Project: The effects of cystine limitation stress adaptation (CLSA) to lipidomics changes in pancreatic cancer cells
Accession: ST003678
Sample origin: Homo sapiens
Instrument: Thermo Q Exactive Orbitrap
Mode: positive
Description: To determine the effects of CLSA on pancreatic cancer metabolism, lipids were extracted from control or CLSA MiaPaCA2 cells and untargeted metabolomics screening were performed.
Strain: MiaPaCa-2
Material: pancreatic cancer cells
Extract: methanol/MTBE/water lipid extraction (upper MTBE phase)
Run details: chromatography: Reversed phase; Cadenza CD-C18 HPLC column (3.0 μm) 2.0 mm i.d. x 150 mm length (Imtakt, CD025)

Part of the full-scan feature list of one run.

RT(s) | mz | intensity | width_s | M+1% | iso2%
759 | 317.2516 | 3.5e5 | 22 | - | -
762 | 436.2908 | 1.2e6 | 317 | - | -
762 | 288.2533 | 4.3e5 | 26 | - | -
762 | 188.1645 | 3.7e5 | 22 | - | -
762 | 790.5585 | 3.5e5 | 14 | - | -
764 | 421.3219 | 3.7e5 | 21 | - | -
764 | 488.3582 | 3.2e5 | 55 | - | -
766 | 522.4427 | 9.9e5 | 42 | - | -
766 | 330.2637 | 8.5e5 | 289 | - | -
766 | 193.1434 | 3.7e5 | 20 | - | -
768 | 478.3891 | 4.2e6 | 63 | - | -
768 | 286.2378 | 4.2e5 | 12 | - | -
770 | 326.3416 | 1.5e6 | 10 | - | -
770 | 427.4622 | 6.7e5 | 8 | - | -
770 | 413.4464 | 5.4e5 | 8 | - | -
772 | 506.4206 | 4.6e6 | 69 | - | -
772 | 288.2168 | 2.3e6 | 319 | - | -
772 | 276.2169 | 7.5e5 | 134 | - | -
772 | 510.2910 | 4.8e5 | 16 | - | -
772 | 474.2701 | 3.3e5 | 43 | - | -
772 | 398.2534 | 3.2e5 | 10 | - | -
774 | 419.2838 | 1.4e6 | 138 | - | -
774 | 316.2118 | 1.4e6 | 320 | - | -
774 | 430.2800 | 7.9e5 | 223 | - | -
774 | 408.2593 | 7.3e5 | 50 | - | -
774 | 230.1387 | 5.0e5 | 67 | - | -
774 | 500.4676 | 4.3e5 | 14 | - | -
774 | 372.3108 | 4.2e5 | 27 | - | -
774 | 331.2310 | 4.0e5 | 14 | - | -
776 | 504.3169 | 8.7e5 | 138 | - | -
776 | 538.4233 | 8.2e5 | 8 | - | -
776 | 416.3734 | 5.1e5 | 12 | - | -
776 | 479.3048 | 4.1e5 | 10 | - | -
776 | 400.2331 | 4.0e5 | 32 | - | -
776 | 518.3690 | 4.0e5 | 47 | - | -
776 | 397.1832 | 3.6e5 | 18 | - | -
776 | 338.2173 | 3.3e5 | 30 | - | -
776 | 560.3430 | 3.3e5 | 16 | - | -
778 | 235.1692 | 4.5e5 | 47 | - | -
778 | 472.4360 | 4.5e5 | 15 | - | -
778 | 620.4005 | 3.3e5 | 17 | - | -
778 | 522.3641 | 3.3e5 | 29 | - | -
778 | 197.1537 | 3.2e5 | 20 | - | -
780 | 532.3481 | 5.9e5 | 92 | - | -
780 | 595.4809 | 5.2e5 | 8 | - | -
780 | 237.1696 | 3.8e5 | 31 | - | -
780 | 548.3068 | 3.7e5 | 35 | - | -
780 | 458.4203 | 3.3e5 | 29 | - | -
782 | 390.2849 | 3.1e6 | 319 | - | -
782 | 516.3409 | 8.5e5 | 8 | - | -
782 | 333.2101 | 3.2e5 | 19 | - | -
785 | 316.1754 | 8.5e5 | 120 | - | -
785 | 373.2776 | 4.5e5 | 14 | - | -
785 | 196.1696 | 4.2e5 | 37 | - | -
785 | 167.0129 | 3.6e5 | 20 | - | -
785 | 393.2907 | 3.6e5 | 22 | - | -
785 | 424.2907 | 3.5e5 | 35 | - | -
785 | 564.3017 | 3.3e5 | 50 | - | -
786 | 521.4396 | 4.1e6 | 61 | - | -
786 | 374.2536 | 3.1e6 | 319 | - | -
786 | 418.3679 | 2.1e6 | 10 | - | -
786 | 507.4241 | 1.6e6 | 64 | - | -
786 | 479.3924 | 1.5e6 | 49 | - | -
786 | 478.3013 | 1.5e6 | 260 | - | -
786 | 520.3483 | 1.5e6 | 327 | 33 | -
786 | 502.4622 | 9.3e5 | 10 | - | -
786 | 401.3413 | 7.8e5 | 10 | - | -
786 | 441.2976 | 7.7e5 | 35 | - | -
786 | 477.3689 | 6.1e5 | 40 | 47 | -
786 | 493.3202 | 6.1e5 | 44 | - | -
786 | 359.2621 | 4.3e5 | 27 | - | -
786 | 507.3358 | 3.3e5 | 21 | - | -
789 | 258.1336 | 3.6e5 | 53 | - | -
789 | 228.2322 | 3.5e5 | 20 | - | -
792 | 494.3326 | 5.4e5 | 110 | - | -
794 | 371.3995 | 4.9e6 | 10 | 27 | -
794 | 385.4152 | 3.2e6 | 13 | - | -
794 | 764.5436 | 1.2e6 | 24 | - | -
794 | 216.1595 | 5.7e5 | 48 | - | -
797 | 446.3112 | 2.9e6 | 319 | - | -
797 | 748.5484 | 1.9e6 | 10 | 46 | -
797 | 370.2588 | 7.7e5 | 187 | - | -
797 | 442.2801 | 3.9e5 | 27 | - | -
797 | 488.3582 | 3.5e5 | 14 | - | -
799 | 462.3061 | 4.4e6 | 322 | - | -
799 | 372.2744 | 1.3e6 | 319 | - | -
799 | 358.2223 | 9.1e5 | 322 | - | -
799 | 334.2587 | 6.0e5 | 77 | - | -
799 | 384.2745 | 5.8e5 | 53 | - | -
799 | 537.3463 | 4.7e5 | 26 | - | -
799 | 458.2749 | 3.6e5 | 49 | - | -
799 | 335.2255 | 3.4e5 | 42 | - | -
799 | 518.2961 | 3.4e5 | 22 | - | -
802 | 332.2430 | 2.1e6 | 322 | - | -
802 | 347.2622 | 5.1e5 | 21 | - | -
802 | 474.3427 | 4.3e5 | 33 | - | -
802 | 417.3041 | 3.5e5 | 23 | - | -
805 | 153.1386 | 2.6e6 | 172 | - | -
805 | 368.4250 | 1.5e6 | 17 | - | -
805 | 223.2169 | 4.9e5 | 62 | - | -
805 | 188.2284 | 4.8e5 | 87 | - | -
805 | 502.3012 | 3.2e5 | 92 | - | -
808 | 168.1747 | 5.6e5 | 69 | - | -
808 | 524.3066 | 4.1e5 | 24 | - | -
808 | 294.1914 | 3.8e5 | 35 | - | -
808 | 318.1547 | 3.6e5 | 40 | - | -
808 | 283.1540 | 3.5e5 | 46 | - | -
808 | 526.2856 | 3.3e5 | 31 | - | -
810 | 669.3340 | 1.7e6 | 11 | - | -
810 | 790.5594 | 9.8e5 | 15 | 45 | -
810 | 375.2122 | 9.6e5 | 14 | - | -
810 | 441.2973 | 9.5e5 | 11 | - | -
810 | 477.3689 | 8.9e5 | 11 | - | -
810 | 394.2437 | 7.7e5 | 136 | - | -
810 | 331.1863 | 7.6e5 | 18 | - | -
810 | 415.1939 | 6.8e5 | 9 | - | -
810 | 283.1152 | 6.7e5 | 11 | - | -
810 | 213.1121 | 6.4e5 | 16 | - | -
810 | 449.2495 | 6.2e5 | 14 | - | -
810 | 383.1675 | 5.8e5 | 20 | - | -
810 | 459.2202 | 5.6e5 | 9 | - | -
810 | 422.2385 | 5.6e5 | 23 | - | -
810 | 302.1598 | 5.5e5 | 120 | - | -
810 | 324.2017 | 5.0e5 | 25 | - | -
810 | 338.1809 | 4.8e5 | 20 | - | -
810 | 185.2013 | 4.5e5 | 17 | - | -
810 | 291.1632 | 4.5e5 | 20 | - | -
810 | 271.1539 | 4.5e5 | 25 | - | -
810 | 199.2170 | 4.2e5 | 52 | - | -
810 | 450.2334 | 4.1e5 | 30 | - | -
810 | 508.2755 | 3.8e5 | 35 | - | -
810 | 197.1174 | 3.5e5 | 26 | - | -
814 | 396.3949 | 4.9e6 | 9 | - | -
814 | 433.3313 | 4.1e6 | 14 | 26 | -
814 | 413.1782 | 1.7e6 | 12 | - | -
814 | 397.1831 | 1.3e6 | 12 | - | -
814 | 339.1414 | 1.2e6 | 14 | - | -
814 | 230.2114 | 1.1e6 | 158 | - | -
814 | 357.1520 | 8.9e5 | 12 | - | -
814 | 476.2857 | 8.6e5 | 317 | - | -
814 | 295.1152 | 8.4e5 | 12 | - | -
814 | 269.0994 | 8.0e5 | 14 | - | -
814 | 396.2229 | 7.7e5 | 17 | - | -
814 | 350.1809 | 7.6e5 | 23 | - | -
814 | 487.2150 | 7.1e5 | 12 | - | -
814 | 457.2047 | 6.8e5 | 12 | - | -
814 | 448.2543 | 6.8e5 | 80 | - | -
814 | 314.1961 | 6.6e5 | 86 | - | -
814 | 202.1802 | 6.4e5 | 248 | - | -
814 | 341.1571 | 6.1e5 | 20 | - | -
814 | 227.2482 | 5.5e5 | 25 | - | -
814 | 429.1523 | 4.9e5 | 26 | - | -
814 | 323.1896 | 4.4e5 | 26 | - | -
814 | 515.2460 | 4.0e5 | 19 | - | -
817 | 411.4309 | 5.2e6 | 12 | 32 | -
817 | 390.2121 | 6.5e5 | 28 | - | -
817 | 471.2202 | 5.5e5 | 14 | - | -
817 | 465.3254 | 5.2e5 | 78 | - | -
817 | 241.2639 | 3.7e5 | 23 | - | -
820 | 612.1636 | 8.1e5 | 10 | - | -
820 | 502.3376 | 7.1e5 | 179 | - | -
820 | 361.2415 | 6.3e5 | 140 | - | -
820 | 332.2794 | 3.8e5 | 72 | - | -
820 | 286.2377 | 3.5e5 | 15 | - | -
820 | 243.1228 | 3.3e5 | 22 | - | -
822 | 534.4519 | 2.9e6 | 40 | 40 | -
822 | 168.1383 | 6.3e5 | 76 | - | -
822 | 207.1591 | 3.4e5 | 22 | - | -
825 | 375.2573 | 7.4e5 | 52 | - | -
825 | 434.3116 | 7.1e5 | 41 | - | -
825 | 277.1797 | 6.6e5 | 109 | - | -
827 | 334.2222 | 1.7e6 | 317 | - | -
827 | 816.5744 | 6.0e5 | 21 | - | -
827 | 392.3006 | 5.1e5 | 29 | - | -
827 | 472.3272 | 4.6e5 | 15 | - | -
827 | 333.2102 | 4.2e5 | 36 | - | -
827 | 223.0965 | 4.1e5 | 44 | - | -
827 | 444.3322 | 4.0e5 | 13 | - | -
827 | 179.1067 | 3.9e5 | 42 | - | -
827 | 258.1700 | 3.6e5 | 48 | - | -
830 | 244.1543 | 9.9e5 | 254 | - | -
830 | 286.2013 | 5.6e5 | 95 | - | -
830 | 349.2414 | 5.1e5 | 55 | - | -
830 | 157.0860 | 4.9e5 | 86 | - | -
830 | 496.3119 | 3.3e5 | 55 | - | -
830 | 578.3534 | 3.3e5 | 17 | - | -
832 | 378.2485 | 2.3e6 | 319 | - | -
832 | 346.2587 | 2.3e6 | 319 | - | -
832 | 276.2169 | 9.4e5 | 120 | - | -
832 | 461.3304 | 3.9e5 | 35 | - | -
832 | 488.3584 | 3.9e5 | 25 | - | -
832 | 201.1122 | 3.5e5 | 32 | - | -
834 | 516.3532 | 3.9e5 | 60 | - | -
834 | 258.1337 | 3.3e5 | 19 | - | -
836 | 458.3112 | 7.2e5 | 154 | - | -
836 | 192.1748 | 3.9e5 | 21 | - | -
836 | 327.1415 | 3.8e5 | 19 | - | -
840 | 330.2274 | 1.8e6 | 322 | - | -
840 | 400.2693 | 1.4e6 | 322 | - | -
840 | 464.2857 | 9.6e5 | 258 | - | -
840 | 606.4491 | 8.9e5 | 10 | - | -
840 | 300.2170 | 6.1e5 | 41 | - | -
840 | 195.1228 | 3.3e5 | 22 | - | -
840 | 430.3890 | 3.2e5 | 19 | - | -
840 | 234.1700 | 3.2e5 | 25 | - | -
842 | 736.5124 | 5.5e6 | 10 | 38 | -
842 | 441.4780 | 4.7e6 | 13 | - | -
842 | 427.4623 | 3.5e6 | 10 | - | -
842 | 504.3532 | 1.0e6 | 112 | - | -
842 | 576.3741 | 5.3e5 | 71 | - | -
842 | 444.2591 | 4.3e5 | 13 | - | -
842 | 335.2256 | 3.7e5 | 51 | - | -
842 | 294.1547 | 3.3e5 | 31 | - | -
842 | 356.3158 | 3.3e5 | 31 | - | -
844 | 762.5278 | 3.3e6 | 14 | 52 | 16
844 | 403.2886 | 7.0e5 | 177 | - | -
844 | 795.4382 | 4.3e5 | 9 | - | -
844 | 196.1697 | 4.0e5 | 90 | - | -
847 | 418.2799 | 5.6e6 | 317 | - | -
847 | 350.2536 | 2.2e6 | 177 | - | -
847 | 318.2274 | 1.8e6 | 320 | - | -
847 | 407.2833 | 1.0e6 | 181 | - | -
847 | 774.5641 | 7.1e5 | 9 | - | -
847 | 300.1805 | 6.3e5 | 67 | - | -
847 | 394.2801 | 4.9e5 | 21 | - | -
847 | 339.3451 | 4.3e5 | 19 | - | -
847 | 422.3114 | 3.6e5 | 46 | - | -
847 | 292.2118 | 3.4e5 | 37 | - | -
849 | 362.2536 | 4.0e6 | 260 | - | -
849 | 314.2325 | 8.1e5 | 141 | - | -
849 | 348.2743 | 8.0e5 | 177 | - | -
849 | 433.2993 | 7.7e5 | 66 | - | -
849 | 389.2727 | 6.4e5 | 113 | - | -
849 | 318.2638 | 5.8e5 | 43 | - | -
849 | 345.2465 | 5.1e5 | 38 | - | -
849 | 365.2365 | 4.8e5 | 110 | - | -
849 | 451.3097 | 3.4e5 | 12 | - | -
849 | 606.3851 | 3.4e5 | 22 | - | -
851 | 447.3148 | 7.7e5 | 177 | - | -
851 | 840.5735 | 3.5e5 | 33 | - | -
851 | 197.1173 | 3.2e5 | 69 | - | -
854 | 762.5635 | 1.2e6 | 11 | - | -
854 | 722.5334 | 1.1e6 | 12 | - | -
854 | 377.2723 | 5.3e5 | 115 | - | -
856 | 516.3170 | 3.2e5 | 23 | - | -
860 | 792.5746 | 1.3e6 | 24 | 52 | -
860 | 564.4026 | 1.1e6 | 11 | - | -
860 | 372.2380 | 9.6e5 | 317 | - | -
860 | 380.2642 | 5.2e5 | 120 | - | -
863 | 818.5906 | 1.3e6 | 19 | 44 | -
863 | 748.5486 | 1.2e6 | 11 | - | -
863 | 564.4988 | 7.3e5 | 19 | - | -
863 | 580.3688 | 4.1e5 | 18 | - | -
865 | 538.3221 | 3.4e5 | 31 | - | -
865 | 490.2644 | 3.3e5 | 39 | - | -
868 | 462.3422 | 3.5e5 | 27 | - | -
868 | 362.2899 | 3.5e5 | 24 | - | -
870 | 568.4573 | 3.4e6 | 12 | 44 | -
870 | 750.5632 | 4.8e5 | 18 | - | -
872 | 650.4756 | 4.8e5 | 10 | - | -
875 | 390.2486 | 2.5e6 | 319 | - | -
875 | 673.5280 | 2.0e6 | 10 | 48 | -
875 | 244.1907 | 7.3e5 | 280 | - | -
875 | 421.2990 | 5.4e5 | 121 | - | -
875 | 824.5793 | 3.9e5 | 10 | - | -
875 | 163.1328 | 3.7e5 | 43 | - | -
878 | 567.4887 | 2.1e6 | 10 | - | -
878 | 167.1067 | 3.8e5 | 36 | - | -
878 | 248.1856 | 3.6e5 | 15 | - | -
880 | 187.2250 | 5.8e6 | 428 | - | -
880 | 240.2321 | 6.8e5 | 183 | - | -
880 | 676.4910 | 6.6e5 | 21 | - | -
880 | 193.1435 | 4.4e5 | 22 | - | -
880 | 346.1859 | 4.2e5 | 39 | - | -
880 | 226.9515 | 4.2e5 | 60 | - | -
883 | 524.3308 | 1.7e6 | 10 | - | -
883 | 764.5442 | 1.5e6 | 10 | - | -
883 | 564.4986 | 1.0e6 | 8 | - | -
883 | 480.4050 | 8.5e5 | 10 | 50 | -
883 | 549.4707 | 7.5e5 | 34 | - | -
883 | 698.5110 | 6.5e5 | 10 | - | -
883 | 329.0050 | 6.3e5 | 217 | - | -
883 | 521.3515 | 4.8e5 | 58 | - | -
885 | 852.5536 | 1.1e6 | 15 | - | -
885 | 790.5589 | 7.4e5 | 10 | - | -
885 | 347.2622 | 5.2e5 | 112 | - | -
885 | 774.5632 | 4.3e5 | 22 | - | -
885 | 606.3849 | 3.6e5 | 51 | - | -
885 | 440.4657 | 3.6e5 | 42 | - | -
888 | 406.2799 | 4.2e6 | 317 | - | -
888 | 392.2643 | 2.5e6 | 322 | - | -
888 | 460.3268 | 1.1e6 | 177 | 17 | -
888 | 272.2220 | 6.5e5 | 131 | - | -
888 | 552.3379 | 5.3e5 | 47 | - | -
888 | 178.1590 | 5.1e5 | 41 | - | -
888 | 379.2520 | 5.1e5 | 150 | - | -
888 | 562.3582 | 4.6e5 | 21 | - | -
888 | 424.2910 | 3.6e5 | 13 | - | -
888 | 530.3326 | 3.3e5 | 57 | - | -
890 | 342.2274 | 8.7e5 | 85 | - | -
890 | 449.2940 | 8.4e5 | 153 | - | -
890 | 230.1751 | 8.0e5 | 334 | - | -
890 | 520.3120 | 5.2e5 | 70 | - | -
890 | 436.3417 | 5.2e5 | 16 | - | -
890 | 347.2259 | 4.4e5 | 21 | - | -
890 | 164.1434 | 4.3e5 | 18 | - | -
890 | 420.3185 | 4.0e5 | 23 | - | -
893 | 702.5066 | 7.8e5 | 11 | - | -
893 | 351.2570 | 4.7e5 | 88 | - | -
893 | 726.5071 | 4.1e5 | 24 | - | -
895 | 528.4988 | 3.2e6 | 11 | - | -
895 | 444.4048 | 2.1e6 | 11 | - | -
895 | 818.5903 | 1.8e6 | 31 | 57 | -
895 | 514.4834 | 1.3e6 | 11 | - | -
895 | 486.4520 | 1.2e6 | 11 | - | -
895 | 500.4675 | 9.7e5 | 11 | - | -
895 | 199.2169 | 5.2e5 | 19 | - | -
895 | 442.3162 | 3.3e5 | 13 | - | -
899 | 792.5748 | 3.7e6 | 11 | 48 | -
901 | 226.2165 | 1.1e6 | 289 | - | -
901 | 486.3428 | 4.1e5 | 34 | - | -
901 | 286.2375 | 4.0e5 | 34 | - | -
904 | 506.4569 | 3.6e6 | 11 | 33 | -
904 | 520.4725 | 3.2e6 | 11 | 41 | -
904 | 534.4878 | 2.4e6 | 11 | - | -
904 | 464.4099 | 1.9e6 | 11 | - | -
904 | 748.5478 | 6.2e5 | 13 | - | -
904 | 174.1125 | 3.6e5 | 32 | - | -
907 | 447.3468 | 4.9e6 | 11 | 33 | -
907 | 534.4519 | 4.1e6 | 13 | 33 | -
907 | 506.4207 | 3.1e6 | 11 | - | -
907 | 520.4363 | 3.0e6 | 13 | 24 | -
907 | 750.5640 | 2.0e6 | 11 | - | -
907 | 592.4701 | 8.5e5 | 13 | - | -
907 | 216.1595 | 6.2e5 | 134 | - | -
909 | 420.2960 | 2.0e6 | 317 | - | -
909 | 142.1227 | 9.8e5 | 280 | - | -
909 | 774.5641 | 7.4e5 | 31 | 57 | -
909 | 802.5948 | 5.0e5 | 24 | - | -
909 | 317.2152 | 3.5e5 | 31 | - | -
909 | 526.2858 | 3.5e5 | 27 | - | -
909 | 454.2649 | 3.5e5 | 49 | - | -
912 | 792.5748 | 3.3e6 | 10 | 57 | -
912 | 798.5616 | 9.9e5 | 10 | - | -
912 | 534.3637 | 5.6e5 | 137 | - | -
912 | 479.3042 | 4.7e5 | 33 | - | -
912 | 592.3697 | 4.5e5 | 19 | - | -
912 | 258.2063 | 4.3e5 | 56 | - | -
912 | 824.5790 | 3.6e5 | 21 | - | -
914 | 216.1959 | 7.4e5 | 159 | - | -
914 | 466.3015 | 4.7e5 | 14 | - | -
914 | 220.1180 | 3.9e5 | 31 | - | -
914 | 289.2203 | 3.9e5 | 22 | - | -
916 | 828.5537 | 2.7e6 | 14 | 53 | -
916 | 376.2693 | 2.3e6 | 317 | - | -
916 | 450.3066 | 9.3e5 | 174 | - | -
916 | 442.3164 | 4.3e5 | 35 | - | -
916 | 776.5452 | 4.3e5 | 28 | - | -
916 | 437.2941 | 3.8e5 | 27 | - | -
916 | 406.2072 | 3.4e5 | 40 | - | -
916 | 188.1645 | 3.3e5 | 73 | - | -
916 | 430.2435 | 3.3e5 | 20 | - | -
920 | 752.5222 | 1.9e6 | 15 | 54 | -
920 | 408.2960 | 8.5e5 | 120 | - | -
920 | 578.3896 | 4.7e5 | 41 | - | -
920 | 378.2853 | 4.7e5 | 28 | - | -
920 | 416.3735 | 4.3e5 | 10 | - | -
923 | 474.3062 | 9.7e5 | 120 | - | -
923 | 173.2094 | 7.4e5 | 181 | - | -
923 | 800.5781 | 5.5e5 | 27 | - | -
923 | 342.2638 | 5.5e5 | 51 | - | -
923 | 378.3001 | 4.7e5 | 49 | - | -
923 | 482.2599 | 4.5e5 | 70 | - | -
926 | 878.5693 | 5.7e6 | 12 | 65 | -
926 | 778.5378 | 5.0e6 | 12 | 60 | 17
926 | 360.2379 | 2.6e6 | 323 | - | -
926 | 854.5686 | 1.7e6 | 12 | 50 | -
926 | 416.3007 | 1.0e6 | 177 | 42 | -
926 | 159.1937 | 7.8e5 | 176 | - | -
926 | 687.1827 | 7.0e5 | 9 | - | -
926 | 478.3377 | 6.1e5 | 33 | - | -
926 | 331.0022 | 4.0e5 | 31 | - | -
929 | 364.2328 | 2.4e6 | 322 | - | -
929 | 393.3386 | 1.9e6 | 11 | - | -
929 | 463.3097 | 1.2e6 | 317 | - | -
929 | 522.3922 | 1.1e6 | 11 | - | -
929 | 260.1856 | 9.7e5 | 284 | - | -
929 | 217.1071 | 9.1e5 | 318 | - | -
929 | 234.1700 | 4.9e5 | 30 | - | -
929 | 302.1597 | 4.8e5 | 51 | - | -
929 | 562.3957 | 4.3e5 | 20 | - | -
932 | 153.1386 | 2.9e6 | 189 | - | -
932 | 432.2956 | 2.9e6 | 319 | - | -
932 | 213.2325 | 1.0e6 | 223 | - | -
932 | 180.1383 | 7.8e5 | 79 | - | -
932 | 156.1747 | 6.6e5 | 73 | - | -
932 | 141.1386 | 5.9e5 | 154 | - | -
932 | 838.6308 | 5.5e5 | 8 | - | -
932 | 154.1590 | 5.4e5 | 61 | - | -
932 | 196.2060 | 3.9e5 | 24 | - | -
